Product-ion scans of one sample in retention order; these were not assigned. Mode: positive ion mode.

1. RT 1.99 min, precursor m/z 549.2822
{"masses": [59.063, 104.106, 119.085, 184.074, 185.076, 195.035, 229.003, 398.192, 437.184, 489.243, 490.245, 531.352, 531.368, 532.280], "heights": [603, 217, 245, 539, 157, 122, 124, 186, 171, 155, 535, 135, 135, 1000]}

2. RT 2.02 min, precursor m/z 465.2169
{"masses": [119.085, 167.066, 213.046, 220.126, 223.151, 235.148, 237.159, 259.012, 281.107, 299.108, 313.131, 331.144, 448.245, 448.353], "heights": [171, 162, 236, 338, 147, 1000, 241, 130, 150, 140, 218, 846, 266, 171]}

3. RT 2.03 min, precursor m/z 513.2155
{"masses": [105.112, 184.076, 185.072, 186.079, 187.075, 195.039, 232.980, 250.994, 457.147, 460.381, 494.354, 495.353, 496.405, 513.210], "heights": [68, 210, 90, 238, 112, 49, 64, 56, 1000, 45, 47, 125, 94, 591]}

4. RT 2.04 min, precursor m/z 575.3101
{"masses": [59.063, 59.080, 195.029, 279.229, 381.259, 411.133, 461.375, 517.290, 557.443, 557.467, 558.272, 575.313], "heights": [146, 38, 56, 50, 78, 121, 64, 45, 106, 71, 47, 1000]}

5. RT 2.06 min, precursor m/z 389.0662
{"masses": [116.968, 195.036, 371.055, 389.064], "heights": [323, 1000, 207, 78]}

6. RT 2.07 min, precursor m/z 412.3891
{"masses": [59.063, 87.044, 117.091, 148.887, 149.023, 203.126, 218.022, 232.984, 292.999, 395.247, 395.263, 395.300, 395.386, 412.388], "heights": [725, 147, 132, 139, 109, 93, 165, 149, 223, 97, 517, 97, 65, 1000]}

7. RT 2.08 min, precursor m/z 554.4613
{"masses": [104.108, 184.075, 223.059, 255.232, 327.199, 355.068, 371.103, 451.219, 453.116, 496.326, 496.348, 509.182, 519.407, 554.461], "heights": [39, 39, 68, 92, 141, 95, 234, 161, 154, 112, 115, 259, 66, 1000]}

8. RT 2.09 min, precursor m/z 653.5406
{"masses": [59.062, 195.036, 459.323, 510.353, 533.360, 548.298, 549.306, 593.345, 636.194, 653.544], "heights": [197, 11, 35, 147, 38, 19, 114, 98, 62, 1000]}

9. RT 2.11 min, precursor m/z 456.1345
{"masses": [299.026, 359.045, 369.066, 399.078, 403.351, 415.107, 417.076, 421.362, 433.117, 443.117, 456.132], "heights": [132, 44, 119, 792, 43, 433, 43, 43, 254, 159, 1000]}

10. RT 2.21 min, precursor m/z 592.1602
{"masses": [59.062, 277.221, 279.232, 461.358, 479.040, 495.072, 531.298, 536.098, 539.429, 551.132, 557.455, 575.464, 592.157], "heights": [43, 49, 74, 101, 224, 1000, 47, 185, 80, 377, 273, 157, 605]}

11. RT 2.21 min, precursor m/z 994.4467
{"masses": [377.091, 433.152, 489.216, 506.242, 865.292, 865.318, 921.356, 977.424, 994.443], "heights": [188, 316, 1000, 236, 60, 43, 84, 43, 246]}

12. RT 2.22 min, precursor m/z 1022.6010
{"masses": [433.151, 492.343, 534.271, 1022.608], "heights": [141, 1000, 256, 120]}

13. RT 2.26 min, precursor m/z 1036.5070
{"masses": [397.199, 531.272, 548.298, 1036.503], "heights": [61, 1000, 398, 235]}

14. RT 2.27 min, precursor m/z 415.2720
{"masses": [119.087, 295.194, 313.204, 355.216], "heights": [48, 1000, 210, 201]}

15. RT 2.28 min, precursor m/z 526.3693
{"masses": [184.074, 185.076, 186.077, 327.200, 453.119, 509.184, 509.406, 526.372], "heights": [376, 178, 103, 105, 138, 1000, 53, 932]}

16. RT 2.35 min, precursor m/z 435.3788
{"masses": [59.063, 183.045, 195.036, 229.000, 279.207, 279.221, 295.193, 375.325, 377.194, 379.096, 399.327, 400.328, 417.333, 418.214], "heights": [930, 78, 124, 364, 89, 97, 153, 138, 251, 243, 462, 125, 1000, 73]}

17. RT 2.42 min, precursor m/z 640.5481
{"masses": [279.229, 297.237, 315.251, 391.362, 405.372, 435.347, 525.370, 543.344, 559.467, 577.479, 580.293, 595.492, 623.294, 640.548], "heights": [96, 52, 21, 26, 30, 34, 42, 67, 62, 223, 77, 100, 36, 1000]}

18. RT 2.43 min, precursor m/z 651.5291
{"masses": [59.064, 184.075, 185.075, 195.036, 215.053, 371.164, 371.181, 373.190, 546.362, 593.474, 633.405, 634.452, 649.416, 651.524], "heights": [112, 230, 40, 97, 25, 59, 19, 30, 11, 10, 65, 31, 25, 1000]}

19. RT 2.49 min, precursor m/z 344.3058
{"masses": [58.068, 152.060, 215.020, 233.031, 251.046, 268.298, 327.011, 327.078, 327.203, 344.307], "heights": [36, 14, 8, 7, 18, 141, 7, 155, 9, 1000]}

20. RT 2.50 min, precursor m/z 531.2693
{"masses": [104.108, 119.085, 133.064, 161.017, 243.104, 263.132, 307.112, 397.197, 411.170, 411.189, 428.260, 471.311, 472.306, 531.268], "heights": [45, 406, 92, 43, 38, 91, 60, 48, 69, 165, 40, 32, 345, 1000]}

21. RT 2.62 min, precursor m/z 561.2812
{"masses": [59.064, 441.156, 479.196, 501.157, 501.180, 561.282], "heights": [150, 46, 24, 49, 24, 1000]}

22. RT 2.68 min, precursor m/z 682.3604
{"masses": [525.177, 581.238, 637.301, 682.360], "heights": [27, 125, 221, 1000]}

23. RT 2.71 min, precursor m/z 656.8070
{"masses": [526.179, 527.185, 581.237, 582.244, 583.246, 637.298, 639.309, 640.312, 656.805], "heights": [50, 87, 84, 85, 425, 226, 1000, 99, 42]}

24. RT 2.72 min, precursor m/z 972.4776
{"masses": [581.240, 637.302, 654.328, 972.478], "heights": [163, 1000, 231, 150]}

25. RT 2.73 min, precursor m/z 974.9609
{"masses": [581.236, 583.245, 637.301, 638.306, 639.308, 640.315, 654.327, 655.337, 656.335, 659.284, 974.958], "heights": [193, 41, 1000, 210, 126, 84, 207, 42, 56, 659, 660]}

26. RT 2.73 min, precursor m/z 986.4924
{"masses": [581.239, 637.299, 638.313, 654.322, 654.350, 659.288, 675.257, 682.360, 986.492], "heights": [200, 1000, 67, 137, 58, 70, 51, 834, 229]}

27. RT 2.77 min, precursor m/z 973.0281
{"masses": [581.239, 582.242, 637.303, 638.307, 654.328, 655.332], "heights": [167, 63, 1000, 463, 219, 108]}

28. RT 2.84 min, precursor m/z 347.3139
{"masses": [89.061, 98.984, 139.005, 151.098, 195.039, 269.306, 284.246, 287.027, 287.223, 312.207, 312.241, 329.272, 330.189, 330.268], "heights": [250, 317, 354, 1000, 309, 725, 298, 240, 704, 188, 188, 562, 193, 289]}

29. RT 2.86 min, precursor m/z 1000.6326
{"masses": [151.096, 347.314, 364.342, 637.282, 637.314, 660.279, 664.207, 1000.638], "heights": [499, 532, 1000, 50, 124, 76, 51, 716]}

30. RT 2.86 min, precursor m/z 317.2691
{"masses": [86.096, 95.093, 136.929, 196.945, 256.962, 274.976], "heights": [113, 60, 71, 171, 1000, 354]}

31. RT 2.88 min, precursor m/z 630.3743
{"masses": [100.112, 119.087, 133.064, 235.153, 263.124, 268.297, 307.113, 397.195, 411.176, 516.287, 518.277, 531.271, 630.376], "heights": [162, 139, 42, 36, 89, 98, 41, 56, 38, 36, 67, 715, 1000]}

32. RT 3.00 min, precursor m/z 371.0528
{"masses": [59.063, 116.969, 195.036, 267.000, 268.264, 293.000, 310.978, 311.004, 329.003, 353.040, 353.302, 354.318, 355.078, 371.055], "heights": [370, 344, 985, 124, 446, 104, 267, 133, 137, 256, 114, 85, 256, 1000]}

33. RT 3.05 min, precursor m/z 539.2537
{"masses": [107.051, 141.074, 159.081, 159.096, 175.014, 184.072, 185.080, 231.079, 253.120, 483.180, 483.201, 522.413, 522.439, 539.255], "heights": [55, 27, 221, 29, 33, 112, 36, 84, 48, 36, 119, 103, 73, 1000]}

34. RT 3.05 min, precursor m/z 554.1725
{"masses": [207.034, 223.064, 266.999, 281.051, 297.083, 341.023, 355.071, 371.102, 419.185, 420.190, 519.141, 537.146, 554.174], "heights": [83, 208, 186, 221, 81, 57, 632, 1000, 42, 65, 79, 107, 206]}

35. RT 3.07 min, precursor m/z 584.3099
{"masses": [159.082, 195.036, 196.041, 219.176, 231.082, 371.227, 372.058, 389.069, 390.066, 483.191, 539.255, 549.436, 567.453, 584.310], "heights": [175, 132, 113, 54, 60, 204, 104, 75, 84, 56, 909, 78, 275, 1000]}

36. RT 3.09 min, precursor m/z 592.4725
{"masses": [171.097, 279.229, 289.223, 387.363, 403.353, 433.150, 433.164, 459.374, 521.436, 531.279, 539.445, 557.452, 575.305, 575.463], "heights": [48, 158, 43, 48, 82, 72, 51, 55, 146, 118, 211, 915, 86, 1000]}

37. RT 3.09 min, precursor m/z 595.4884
{"masses": [59.062, 279.233, 406.373, 542.453, 542.476, 559.476, 560.475, 577.468, 578.486, 595.495], "heights": [49, 70, 93, 78, 135, 81, 1000, 41, 445, 171]}

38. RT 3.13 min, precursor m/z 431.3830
{"masses": [95.085, 116.970, 121.098, 131.084, 163.147, 173.130, 191.142, 195.035, 211.171, 228.199, 237.082, 244.190, 244.248, 431.378], "heights": [40, 55, 43, 55, 45, 78, 41, 248, 65, 105, 403, 284, 79, 1000]}

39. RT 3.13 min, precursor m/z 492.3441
{"masses": [86.098, 163.017, 166.062, 251.042, 251.053, 307.111, 363.177, 419.231, 433.279, 436.181, 457.342, 457.367, 475.300, 492.341], "heights": [18, 29, 10, 23, 12, 109, 125, 94, 101, 10, 16, 5, 110, 1000]}

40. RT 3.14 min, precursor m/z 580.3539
{"masses": [116.967, 195.036, 580.358], "heights": [105, 1000, 240]}

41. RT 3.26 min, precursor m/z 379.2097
{"masses": [76.040, 95.088, 145.102, 149.025, 149.132, 195.038, 250.086, 251.198, 280.224, 308.221, 326.231, 344.239, 362.250], "heights": [58, 138, 40, 132, 81, 140, 79, 251, 98, 282, 721, 387, 1000]}

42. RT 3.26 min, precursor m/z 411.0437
{"masses": [217.017, 351.308, 394.218, 411.047], "heights": [1000, 296, 49, 264]}

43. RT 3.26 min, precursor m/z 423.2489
{"masses": [156.981, 158.995, 167.035, 170.994, 173.013, 185.011, 341.196, 359.208, 382.230, 400.230, 423.248], "heights": [73, 119, 81, 114, 105, 64, 1000, 158, 245, 97, 260]}

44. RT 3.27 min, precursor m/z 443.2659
{"masses": [309.209, 323.226, 327.219, 341.236, 383.244, 443.270], "heights": [249, 1000, 55, 214, 227, 236]}

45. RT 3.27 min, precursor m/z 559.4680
{"masses": [175.132, 284.048, 365.213, 523.427, 541.450, 542.396, 542.417, 559.467], "heights": [13, 17, 10, 23, 53, 35, 24, 1000]}

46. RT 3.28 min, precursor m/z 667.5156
{"masses": [309.208, 323.224, 327.219, 341.238, 383.246, 607.495, 625.498, 626.074, 626.107, 667.515], "heights": [300, 603, 36, 137, 137, 521, 90, 55, 56, 1000]}

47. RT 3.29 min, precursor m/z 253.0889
{"masses": [59.063, 116.968, 134.977, 195.035, 253.088], "heights": [286, 513, 52, 1000, 111]}

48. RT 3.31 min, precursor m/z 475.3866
{"masses": [59.063, 251.045, 281.103, 307.104, 354.239, 363.168, 363.176, 419.218, 440.322, 457.359], "heights": [509, 224, 79, 401, 178, 221, 45, 72, 1000, 202]}

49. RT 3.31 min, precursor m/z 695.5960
{"masses": [217.018, 351.305, 411.041, 580.511, 635.447, 695.597], "heights": [65, 1000, 118, 66, 103, 272]}

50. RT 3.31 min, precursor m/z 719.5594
{"masses": [86.097, 124.991, 599.248, 659.294, 677.303, 719.556], "heights": [21, 38, 83, 116, 147, 1000]}

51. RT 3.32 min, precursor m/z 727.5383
{"masses": [309.209, 323.224, 341.231, 383.252, 443.265, 607.501, 667.513], "heights": [161, 217, 63, 146, 223, 259, 1000]}

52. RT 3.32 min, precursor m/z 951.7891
{"masses": [309.207, 323.223, 341.235, 383.247, 607.490, 667.517, 891.763, 951.796], "heights": [68, 67, 46, 80, 188, 1000, 54, 148]}

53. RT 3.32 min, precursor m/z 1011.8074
{"masses": [309.210, 667.515, 727.529, 951.774, 1011.802], "heights": [61, 1000, 144, 103, 736]}

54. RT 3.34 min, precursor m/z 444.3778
{"masses": [59.063, 100.112, 310.216, 323.222, 323.239, 324.230, 342.243, 343.209, 384.238, 384.263, 402.262, 427.316, 444.377], "heights": [635, 36, 125, 34, 83, 454, 128, 27, 57, 48, 29, 70, 1000]}

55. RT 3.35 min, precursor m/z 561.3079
{"masses": [217.017, 367.285, 481.225, 501.182, 501.291, 519.274, 543.482, 561.307], "heights": [1000, 110, 44, 57, 54, 41, 64, 417]}

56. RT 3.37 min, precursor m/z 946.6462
{"masses": [602.356], "heights": [1000]}

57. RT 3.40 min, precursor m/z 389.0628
{"masses": [116.968, 195.036, 371.053, 389.067], "heights": [259, 1000, 208, 75]}

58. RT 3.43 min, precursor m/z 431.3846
{"masses": [116.967, 133.101, 161.034, 163.145, 175.147, 195.036, 227.165, 228.196, 237.082, 244.187, 244.249, 312.307, 414.314, 431.386], "heights": [100, 45, 59, 38, 46, 438, 53, 83, 648, 118, 62, 40, 39, 1000]}

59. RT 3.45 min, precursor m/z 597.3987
{"masses": [219.174, 319.229, 562.488, 580.367, 580.493, 597.399], "heights": [1000, 43, 101, 57, 50, 486]}

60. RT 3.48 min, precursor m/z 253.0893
{"masses": [59.063, 116.968, 134.978, 195.035, 253.089], "heights": [426, 682, 57, 1000, 118]}

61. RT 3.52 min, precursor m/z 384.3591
{"masses": [59.062, 81.072, 117.096, 123.119, 151.146, 175.135, 209.150, 233.186, 237.164, 367.265, 367.360], "heights": [615, 53, 113, 49, 137, 59, 43, 91, 46, 1000, 228]}

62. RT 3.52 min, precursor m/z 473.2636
{"masses": [59.062, 116.967, 195.035, 279.092, 456.233, 473.265], "heights": [233, 74, 503, 339, 110, 1000]}

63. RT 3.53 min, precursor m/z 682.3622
{"masses": [59.066, 353.189, 397.209, 441.198, 525.190, 531.265, 531.279, 581.280, 637.292, 637.312, 637.340, 665.348, 665.474, 682.369], "heights": [29, 76, 20, 25, 40, 35, 34, 92, 72, 35, 298, 142, 15, 1000]}

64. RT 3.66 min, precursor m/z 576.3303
{"masses": [119.087, 133.067, 235.148, 261.106, 263.127, 307.121, 397.201, 411.175, 496.418, 531.270, 559.470, 576.333], "heights": [275, 76, 43, 44, 87, 70, 124, 92, 49, 1000, 114, 671]}

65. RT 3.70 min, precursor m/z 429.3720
{"masses": [165.090, 195.030, 205.123, 295.200, 371.278, 376.358, 383.335, 384.331, 394.371, 412.392, 429.366], "heights": [1000, 71, 170, 65, 49, 49, 116, 75, 252, 429, 754]}

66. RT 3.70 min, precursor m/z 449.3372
{"masses": [59.063, 275.023, 279.235, 391.862, 414.306, 449.343], "heights": [1000, 58, 118, 105, 72, 536]}

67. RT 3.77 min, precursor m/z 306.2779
{"masses": [113.062, 219.171, 289.132, 306.275], "heights": [227, 71, 102, 1000]}

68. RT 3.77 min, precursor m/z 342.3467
{"masses": [59.062, 342.347], "heights": [1000, 272]}

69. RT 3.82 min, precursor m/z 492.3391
{"masses": [116.966, 195.034, 251.045, 307.109, 307.129, 362.194, 363.173, 419.230, 419.247, 457.161, 457.340, 475.292, 492.332], "heights": [53, 263, 251, 410, 98, 53, 646, 367, 396, 60, 90, 1000, 504]}

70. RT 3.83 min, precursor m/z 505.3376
{"masses": [59.063, 133.066, 134.069, 195.040, 429.363, 447.367, 488.309, 496.874, 505.340], "heights": [133, 44, 35, 28, 69, 85, 88, 74, 1000]}

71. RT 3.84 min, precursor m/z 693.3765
{"masses": [59.063, 59.070, 621.407, 657.425, 691.144, 693.376], "heights": [59, 67, 37, 19, 79, 1000]}

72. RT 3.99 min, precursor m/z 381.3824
{"masses": [172.939, 195.032, 196.128, 200.972, 238.997, 276.989, 278.973, 303.980, 321.214, 328.244, 339.236, 364.260, 364.311, 381.378], "heights": [204, 341, 103, 289, 315, 122, 163, 128, 1000, 221, 135, 187, 187, 286]}

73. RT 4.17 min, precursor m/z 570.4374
{"masses": [133.065, 177.091, 371.206, 489.460, 517.462, 535.468, 553.415, 553.470, 553.487, 570.436], "heights": [46, 533, 134, 82, 86, 70, 22, 28, 33, 1000]}

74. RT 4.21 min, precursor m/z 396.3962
{"masses": [55.057, 57.074, 59.064, 101.059, 149.024, 249.076, 379.205, 379.257, 396.391], "heights": [41, 52, 1000, 132, 679, 86, 466, 53, 374]}

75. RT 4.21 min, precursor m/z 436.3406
{"masses": [71.087, 113.137, 149.023, 167.032, 234.179, 261.156, 279.155, 294.207, 391.282, 401.305, 436.337], "heights": [34, 71, 661, 153, 44, 84, 116, 30, 732, 46, 1000]}

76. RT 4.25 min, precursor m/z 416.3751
{"masses": [119.085, 129.057, 199.068, 299.165, 319.286, 336.302, 358.291, 381.290, 381.339, 399.233, 399.253, 399.323, 399.347, 416.372], "heights": [57, 88, 46, 120, 68, 30, 41, 43, 43, 90, 456, 44, 68, 1000]}

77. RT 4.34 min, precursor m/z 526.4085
{"masses": [133.067, 177.091, 327.189, 509.405, 526.411], "heights": [129, 740, 324, 41, 1000]}

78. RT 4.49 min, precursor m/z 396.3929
{"masses": [59.063, 101.060, 149.023, 249.076, 261.150, 379.211, 396.394], "heights": [1000, 80, 383, 49, 58, 217, 356]}

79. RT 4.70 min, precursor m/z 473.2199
{"masses": [147.021, 165.031, 229.003, 305.034, 361.095, 417.158, 473.220], "heights": [102, 42, 40, 49, 119, 1000, 365]}

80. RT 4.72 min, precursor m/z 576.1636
{"masses": [279.233, 299.024, 463.035, 463.050, 479.077, 497.091, 503.296, 520.103, 526.408, 535.144, 559.328, 559.373, 559.468, 576.166], "heights": [41, 42, 64, 296, 870, 95, 41, 795, 56, 71, 43, 58, 116, 1000]}

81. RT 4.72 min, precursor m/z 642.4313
{"masses": [105.070, 119.088, 239.233, 367.288, 385.294, 487.340, 505.348, 509.175, 569.258, 621.316, 625.302, 625.323, 625.368, 625.409], "heights": [101, 108, 269, 122, 583, 360, 988, 192, 101, 71, 142, 407, 71, 1000]}

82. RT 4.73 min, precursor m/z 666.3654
{"masses": [509.186, 565.246, 621.307, 666.365], "heights": [122, 79, 981, 1000]}

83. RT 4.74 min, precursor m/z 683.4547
{"masses": [59.062, 454.124, 494.398, 500.455, 509.180, 510.189, 511.197, 567.253, 622.296, 622.325, 623.311, 623.433, 624.427, 643.286], "heights": [95, 149, 80, 94, 99, 259, 216, 138, 89, 383, 1000, 75, 107, 121]}

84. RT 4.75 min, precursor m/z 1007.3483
{"masses": [479.074, 895.226, 951.283, 951.320, 1007.354], "heights": [36, 525, 170, 68, 1000]}

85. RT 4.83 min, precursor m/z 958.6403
{"masses": [509.184, 565.247, 621.309, 958.632], "heights": [85, 112, 1000, 503]}

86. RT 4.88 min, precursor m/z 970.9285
{"masses": [333.303, 350.336, 509.185, 565.245, 621.308, 622.318, 638.335, 683.223, 970.927], "heights": [44, 65, 111, 114, 1000, 69, 290, 254, 185]}

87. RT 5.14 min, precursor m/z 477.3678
{"masses": [59.063, 117.066, 195.033, 267.014, 314.281, 334.938, 335.175, 417.142, 417.162, 459.409, 460.239, 460.306, 460.382, 477.368], "heights": [581, 33, 103, 49, 27, 28, 176, 38, 85, 65, 48, 48, 48, 1000]}

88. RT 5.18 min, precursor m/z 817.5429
{"masses": [163.112, 179.106, 219.173, 470.225, 526.286, 576.270, 632.331, 688.394, 713.486, 744.456, 757.531, 759.567, 800.521, 817.543], "heights": [91, 63, 270, 100, 96, 139, 274, 671, 61, 306, 61, 62, 160, 1000]}

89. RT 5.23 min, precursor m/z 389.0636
{"masses": [116.968, 195.036, 371.054, 389.062], "heights": [235, 1000, 222, 89]}

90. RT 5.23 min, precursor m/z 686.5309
{"masses": [184.074, 514.448, 514.468, 638.420, 638.443, 675.538, 686.536], "heights": [420, 132, 166, 150, 88, 1000, 216]}

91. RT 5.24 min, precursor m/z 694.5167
{"masses": [280.257, 419.246, 448.786, 458.409, 458.424, 474.433, 474.468, 492.466, 579.523, 654.425, 654.455, 659.432, 664.973, 694.514], "heights": [26, 11, 30, 11, 17, 7, 75, 35, 113, 22, 9, 18, 90, 1000]}

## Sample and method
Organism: Homo sapiens
Sample: material: serum; method: positive mode; time: 3 months; clinical group: stopped therapy within 6 months due to arthralgia; treatment: aromatase inhibitor therapy
Dataset: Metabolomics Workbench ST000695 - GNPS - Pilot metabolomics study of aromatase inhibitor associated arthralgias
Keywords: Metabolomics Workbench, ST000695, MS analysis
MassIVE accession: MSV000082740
